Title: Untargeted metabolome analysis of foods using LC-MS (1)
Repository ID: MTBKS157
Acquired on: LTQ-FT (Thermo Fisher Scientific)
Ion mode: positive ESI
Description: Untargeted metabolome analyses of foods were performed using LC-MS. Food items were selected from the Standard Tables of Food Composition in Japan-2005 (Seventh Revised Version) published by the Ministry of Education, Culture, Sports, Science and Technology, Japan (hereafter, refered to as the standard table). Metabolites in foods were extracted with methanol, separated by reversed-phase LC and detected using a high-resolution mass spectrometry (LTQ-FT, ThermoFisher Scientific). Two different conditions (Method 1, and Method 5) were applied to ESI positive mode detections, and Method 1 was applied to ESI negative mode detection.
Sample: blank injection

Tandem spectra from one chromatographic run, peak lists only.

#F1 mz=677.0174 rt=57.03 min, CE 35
640.9821 [100] 667.7227 [67] 474.2672 [50] 618.1285 [43] 638.2597 [33] 623.4860 [33] 631.2890 [26] 659.4205 [20] 244.9245 [15] 315.0438 [14]

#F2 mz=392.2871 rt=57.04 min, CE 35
279.9376 [100] 356.9775 [81] 378.1638 [59] 374.4590 [57] 148.9713 [53] 279.0278 [52] 300.8177 [41] 150.0385 [36] 319.1035 [28] 260.9144 [23] 304.9636 [22] 175.0471 [22] 291.9240 [21] 163.1034 [17]

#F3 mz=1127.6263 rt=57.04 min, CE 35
1100.5457 [100] 477.6187 [84] 600.3978 [17]

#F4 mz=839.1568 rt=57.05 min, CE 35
757.4417 [100] 755.9723 [44] 795.9353 [43] 803.5349 [41] 821.0529 [35] 342.9960 [27] 325.0881 [11]

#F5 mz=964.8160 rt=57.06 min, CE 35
936.0061 [100] 921.4644 [56] 944.9670 [27] 663.2814 [22]

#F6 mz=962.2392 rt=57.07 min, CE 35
941.5594 [100] 943.7686 [76] 745.1701 [61] 929.7833 [44] 934.7567 [41] 617.9404 [18] 659.6889 [9]

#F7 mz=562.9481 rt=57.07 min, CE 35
544.3051 [100] 543.5035 [59] 477.9470 [55] 504.2920 [46] 525.9352 [23] 461.3836 [18] 431.0832 [10] 466.6712 [6]

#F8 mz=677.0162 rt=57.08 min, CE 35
659.2017 [100] 631.6589 [53] 636.0482 [39] 646.4922 [37] 353.1741 [23] 574.3165 [20] 635.0601 [18] 568.6404 [17] 610.9968 [16] 563.2602 [12] 658.1021 [9] 623.4377 [9] 579.3310 [9] 530.6571 [8]

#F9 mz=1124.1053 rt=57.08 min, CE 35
1077.9432 [100] 546.0763 [54] 766.4167 [31] 1061.9176 [29] 613.9395 [26] 1005.9181 [17]

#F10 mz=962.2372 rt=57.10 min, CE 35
944.0149 [100]

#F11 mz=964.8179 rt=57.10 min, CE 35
337.9368 [100] 911.9813 [40]

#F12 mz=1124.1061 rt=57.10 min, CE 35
991.1959 [100]

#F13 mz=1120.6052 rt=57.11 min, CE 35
990.1260 [100] 502.5759 [28]

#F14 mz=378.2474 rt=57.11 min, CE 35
360.7057 [100] 359.7778 [79] 343.0903 [56] 337.0456 [40] 332.7323 [37] 288.7750 [28] 215.2484 [20] 154.8661 [20] 255.1816 [19] 346.3132 [18] 271.2165 [15] 207.1931 [15] 287.2854 [14] 329.3057 [14]

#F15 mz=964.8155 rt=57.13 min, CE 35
835.8821 [100] 935.0217 [33] 815.1935 [27] 910.6357 [21] 918.7918 [15]

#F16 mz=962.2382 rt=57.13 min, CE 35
943.5464 [100] 926.9684 [87] 953.8828 [49] 591.8686 [43] 713.3266 [37] 747.3929 [30] 549.2403 [21] 514.7220 [21]

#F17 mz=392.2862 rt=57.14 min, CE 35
148.9553 [100] 280.0475 [96] 243.2672 [73] 149.9513 [55] 279.0361 [51] 191.0042 [39] 374.9886 [38] 350.9646 [34] 151.1018 [31] 179.0402 [31] 321.2351 [27] 122.9368 [23] 374.1694 [19] 346.1772 [18]

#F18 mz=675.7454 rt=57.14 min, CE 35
364.8371 [100] 579.3128 [62] 615.4659 [49] 617.1307 [34] 489.3688 [31] 497.0324 [27] 429.0609 [26] 553.2712 [14] 474.9443 [13] 649.6652 [11] 509.8229 [10]

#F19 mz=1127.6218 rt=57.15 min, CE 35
785.0344 [100]

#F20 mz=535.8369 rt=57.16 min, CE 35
409.0921 [100] 507.2974 [34] 518.3945 [23] 378.9981 [11]

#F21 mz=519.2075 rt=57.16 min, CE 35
501.2252 [100] 472.9861 [87] 491.1635 [68] 477.8022 [59] 365.3521 [50] 498.5727 [50] 431.3077 [35] 489.8985 [31] 417.2225 [26] 475.5339 [24] 499.9739 [19] 281.1111 [18] 502.0424 [16] 388.8796 [13]

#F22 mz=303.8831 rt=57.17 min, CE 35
262.9180 [100] 280.7206 [21] 285.2701 [12] 218.9452 [7] 286.2637 [5] 291.9760 [4] 287.2928 [3] 227.1799 [2] 181.2237 [2]

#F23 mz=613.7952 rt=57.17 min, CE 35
515.3102 [100] 595.4722 [80] 269.3119 [58] 287.1081 [55] 577.6290 [51] 407.0688 [42] 486.6747 [41] 533.5678 [40] 419.0799 [27] 554.2338 [26] 213.0035 [23] 355.1564 [22] 596.4965 [16] 488.2778 [14]

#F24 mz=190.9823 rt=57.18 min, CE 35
150.0232 [100] 131.0397 [54] 149.1557 [50] 172.8866 [27] 154.9350 [21] 117.0115 [19]

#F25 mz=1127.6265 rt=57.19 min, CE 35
547.7998 [100] 345.9022 [91]

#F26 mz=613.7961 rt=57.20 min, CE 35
567.0084 [100] 457.6680 [92] 586.3129 [86] 577.0582 [62] 594.5005 [57] 595.9511 [47] 450.1147 [45] 430.4050 [30] 523.6238 [26] 521.2812 [20] 525.4589 [20] 469.1328 [12]

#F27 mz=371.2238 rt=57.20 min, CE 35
353.2520 [100] 335.1871 [44] 259.1873 [32] 325.1596 [10] 153.1397 [7] 198.9052 [7] 351.1223 [6] 265.1956 [5] 336.3092 [5] 273.0089 [5] 146.9136 [5] 312.9152 [5] 330.2021 [4] 362.1847 [4]

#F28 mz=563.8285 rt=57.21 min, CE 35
518.1968 [100] 555.4462 [78] 545.6661 [58] 447.2111 [48] 415.8582 [40] 546.4986 [40] 478.2743 [32] 433.7969 [30] 548.7301 [24] 338.1380 [18] 506.0551 [15] 547.1894 [12] 545.0283 [10]

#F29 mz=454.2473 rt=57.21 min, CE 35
436.0429 [100] 390.8856 [19] 367.3176 [17] 437.3102 [13] 409.0073 [9]

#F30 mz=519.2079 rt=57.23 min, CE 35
281.0590 [100] 399.2576 [93]
